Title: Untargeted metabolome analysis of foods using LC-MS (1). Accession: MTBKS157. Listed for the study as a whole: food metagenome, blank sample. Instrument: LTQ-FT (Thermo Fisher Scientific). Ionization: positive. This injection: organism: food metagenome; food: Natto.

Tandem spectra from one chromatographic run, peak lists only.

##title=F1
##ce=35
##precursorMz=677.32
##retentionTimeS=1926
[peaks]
459.2723 [100]
531.2935 [12]
659.3896 [5]
513.4240 [4]
313.1326 [2]
658.3416 [2]
460.3592 [2]
441.3098 [2]
530.5674 [1]
462.2628 [1]

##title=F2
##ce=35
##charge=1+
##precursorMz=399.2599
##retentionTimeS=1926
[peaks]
187.0143 [100]
390.3135 [70]
376.4069 [34]
381.1042 [31]
339.1964 [18]
196.8937 [12]
284.1427 [11]
379.0521 [11]
332.2270 [9]
205.2200 [9]
384.1288 [7]
355.3033 [7]
268.2299 [7]
271.3373 [7]
364.2995 [6]
302.1201 [6]
183.0869 [6]
306.7705 [6]
372.8165 [5]
342.3006 [5]
349.2665 [4]
266.1245 [4]

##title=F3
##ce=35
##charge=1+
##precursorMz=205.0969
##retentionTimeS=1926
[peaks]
187.9903 [100]

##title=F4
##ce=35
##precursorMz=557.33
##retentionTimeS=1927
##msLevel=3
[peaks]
460.2390 [100]
452.2786 [95]
539.3548 [67]
345.1916 [42]
470.2652 [38]
328.1185 [20]
323.2106 [19]
355.2574 [15]
424.3215 [14]
226.1437 [13]
305.2794 [11]
241.1245 [11]
442.3086 [8]
240.0587 [7]
443.3605 [7]
363.2348 [6]
258.1750 [5]
327.2866 [5]
212.1687 [4]
346.0702 [4]
373.2167 [3]
488.3347 [2]

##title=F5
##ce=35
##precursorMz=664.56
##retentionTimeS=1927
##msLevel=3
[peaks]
636.6148 [100]
565.3864 [51]
452.3260 [42]
323.2863 [23]
549.4390 [18]
406.3724 [17]
419.2296 [12]
547.1978 [12]
646.5087 [12]
480.2510 [9]
618.5165 [8]
537.7552 [7]
435.5115 [6]
533.1323 [6]
468.2823 [6]
305.3857 [5]
425.2397 [5]
434.3599 [4]
208.2574 [4]
619.5432 [3]
340.4136 [3]
647.1566 [3]

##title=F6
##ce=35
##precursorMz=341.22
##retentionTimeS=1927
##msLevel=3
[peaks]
244.1823 [100]
324.1850 [37]
146.9713 [14]
195.0656 [10]
130.0854 [6]
323.5135 [5]
125.8752 [4]
226.7884 [3]
306.1743 [3]
213.1985 [2]
296.2964 [2]

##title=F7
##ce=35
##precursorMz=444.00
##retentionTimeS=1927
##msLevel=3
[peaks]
177.9481 [100]
435.5113 [82]
369.4104 [79]
200.2826 [49]
258.3325 [37]
390.3498 [31]
230.9975 [26]

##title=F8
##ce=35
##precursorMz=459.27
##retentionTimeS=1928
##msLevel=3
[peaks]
313.2048 [100]
295.1588 [56]
441.3021 [30]
442.2140 [18]
285.2149 [13]
242.2109 [10]
406.2118 [8]
423.2805 [8]
424.2961 [7]
305.1486 [5]
267.0927 [5]
224.0220 [5]
335.1754 [3]
283.1886 [3]
378.2031 [3]
362.2208 [3]
155.0247 [2]
344.2344 [2]
287.1882 [2]
331.3493 [2]
411.4254 [2]
277.1629 [2]

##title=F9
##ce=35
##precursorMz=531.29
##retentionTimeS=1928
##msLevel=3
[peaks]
513.3071 [100]
503.2334 [13]
371.3169 [8]
358.9302 [6]
384.3690 [6]
468.2238 [6]
456.1991 [6]
485.5034 [5]
495.3016 [5]
313.0362 [3]
294.9590 [2]
460.3441 [2]
486.4783 [2]
373.1379 [2]
172.1314 [1]
366.2454 [1]
389.1018 [1]
414.1782 [1]
474.4090 [1]

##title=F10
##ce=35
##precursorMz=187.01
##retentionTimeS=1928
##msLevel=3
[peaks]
69.9616 [100]
141.2117 [14]

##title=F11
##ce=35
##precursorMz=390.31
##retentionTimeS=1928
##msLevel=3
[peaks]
381.7421 [100]
286.6993 [38]
315.2490 [32]
311.3969 [30]
341.4341 [23]
226.1205 [19]
369.3613 [16]

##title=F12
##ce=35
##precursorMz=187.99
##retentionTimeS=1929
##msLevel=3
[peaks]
145.9589 [100]
144.0846 [11]
170.0410 [4]

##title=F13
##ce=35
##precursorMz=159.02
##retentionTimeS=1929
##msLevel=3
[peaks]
131.6561 [100]

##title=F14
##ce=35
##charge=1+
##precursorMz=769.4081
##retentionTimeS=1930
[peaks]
557.3339 [100]
664.5456 [2]

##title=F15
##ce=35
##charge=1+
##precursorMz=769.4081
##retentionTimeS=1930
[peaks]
557.3433 [100]
558.3478 [75]
665.4929 [2]
664.5085 [2]
752.4653 [1]

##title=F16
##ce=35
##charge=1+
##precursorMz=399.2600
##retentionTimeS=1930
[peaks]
187.0367 [100]
389.9751 [2]
382.3963 [2]
286.1816 [2]
284.1647 [1]
387.2424 [1]

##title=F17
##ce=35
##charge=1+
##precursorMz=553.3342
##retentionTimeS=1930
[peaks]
341.1824 [100]
443.8268 [2]
543.9454 [1]
535.5188 [1]
244.0624 [1]

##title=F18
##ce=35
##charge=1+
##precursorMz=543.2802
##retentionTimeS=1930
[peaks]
245.0932 [100]
299.1707 [17]
430.2642 [16]
426.2825 [14]
525.3248 [10]
444.2947 [5]
315.1545 [4]
313.1468 [4]
526.3320 [3]
216.1450 [3]
412.1011 [3]
524.4013 [3]
508.4023 [3]
358.2253 [3]
523.2614 [2]
398.4130 [2]
333.1347 [2]
246.1998 [2]
450.0596 [2]
413.3296 [1]
409.2626 [1]
497.4266 [1]

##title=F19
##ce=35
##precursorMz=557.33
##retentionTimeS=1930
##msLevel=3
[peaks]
452.3409 [100]
460.2719 [89]
539.4346 [58]
345.2623 [43]
470.3467 [34]
355.2691 [20]
328.1938 [19]
323.2614 [18]
226.1540 [15]
424.3414 [13]
305.2725 [12]
363.2104 [8]
241.0426 [7]
240.0721 [7]
442.2369 [7]
443.3123 [6]
258.0857 [6]
540.4123 [5]
327.2610 [4]
373.3099 [3]
346.1899 [3]
212.2112 [3]

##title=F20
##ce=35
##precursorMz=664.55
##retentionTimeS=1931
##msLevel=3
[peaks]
636.4877 [100]
565.3387 [69]
452.1631 [52]
533.1707 [41]
647.3517 [38]
258.2238 [35]
422.5200 [23]
354.1440 [21]
646.6534 [18]
618.7198 [15]
567.3200 [14]
388.3738 [13]
323.2665 [11]
371.0756 [11]
470.5513 [10]
537.1672 [9]
425.2329 [9]
440.7114 [7]
629.5164 [7]
423.9355 [7]
550.4145 [7]
486.5964 [7]

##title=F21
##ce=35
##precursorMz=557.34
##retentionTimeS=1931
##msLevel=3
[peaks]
452.2853 [100]
460.2255 [100]
539.3293 [50]
345.2256 [45]
470.3305 [31]
328.2587 [23]
540.3571 [23]
323.2104 [20]
355.1730 [19]
453.2437 [19]
461.3231 [18]
241.0997 [12]
305.2488 [12]
226.0628 [11]
424.3008 [10]
240.0814 [8]
258.0496 [8]
442.3091 [8]
327.1470 [6]
363.1581 [6]
443.2882 [6]
346.1552 [5]

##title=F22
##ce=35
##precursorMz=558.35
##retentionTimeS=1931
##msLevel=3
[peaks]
453.2912 [100]
461.2559 [72]
540.4171 [64]
460.3024 [44]
452.3148 [34]
471.4074 [30]
345.2592 [29]
346.2453 [29]
324.3136 [18]
425.3246 [17]
356.3491 [16]
329.1298 [13]
539.3724 [11]
323.2681 [11]
241.0848 [11]
470.3572 [11]
328.2269 [9]
355.2563 [9]
443.4087 [7]
226.1382 [7]
305.2430 [7]
240.1558 [7]

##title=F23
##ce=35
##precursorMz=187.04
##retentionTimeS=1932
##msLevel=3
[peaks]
69.8689 [100]
141.0062 [8]
168.9385 [3]
90.2365 [2]
115.7986 [2]

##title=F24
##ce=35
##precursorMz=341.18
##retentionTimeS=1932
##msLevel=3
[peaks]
244.1429 [100]
324.1613 [39]
147.0368 [13]
195.0477 [12]
130.0257 [7]
213.1633 [3]
125.9207 [3]
306.2866 [2]
227.2340 [2]
166.9530 [1]
254.1909 [1]
97.9357 [1]
226.3537 [1]

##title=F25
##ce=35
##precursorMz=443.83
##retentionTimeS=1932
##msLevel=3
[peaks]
434.7887 [100]
358.2105 [67]
435.5474 [37]
424.2928 [23]
353.3608 [17]
375.0684 [13]
258.5289 [9]
173.1451 [9]
335.1998 [8]
276.0153 [5]
415.1162 [5]
436.5254 [5]
239.8067 [5]

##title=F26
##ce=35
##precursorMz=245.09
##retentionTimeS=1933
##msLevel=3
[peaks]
148.0212 [100]
227.1466 [91]
199.0890 [19]
115.7865 [9]
69.9342 [8]
130.0085 [4]
183.0371 [3]
185.2791 [1]
97.9678 [1]

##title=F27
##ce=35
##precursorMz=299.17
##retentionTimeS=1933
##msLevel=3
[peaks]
281.1484 [100]
282.1708 [93]
186.1176 [13]
240.1786 [12]
158.1550 [5]
253.2486 [3]
264.1778 [3]
271.0601 [2]

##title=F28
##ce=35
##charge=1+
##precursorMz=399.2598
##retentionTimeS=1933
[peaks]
187.0224 [100]
389.9062 [1]

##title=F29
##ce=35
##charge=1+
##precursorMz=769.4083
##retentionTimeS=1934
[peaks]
557.3222 [100]
664.4304 [2]

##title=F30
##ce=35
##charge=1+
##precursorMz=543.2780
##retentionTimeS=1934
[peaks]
245.1238 [100]
299.2054 [21]
430.4008 [11]
426.3570 [9]
525.2690 [7]
358.1338 [4]
216.1206 [4]
526.3088 [4]
522.9450 [2]
412.2436 [2]
533.2830 [2]
444.4104 [2]
282.0606 [2]
313.2171 [2]
524.0134 [2]
281.1970 [2]
408.3971 [2]
534.2587 [1]
333.0693 [1]
508.1762 [1]
315.2791 [1]
413.3238 [1]
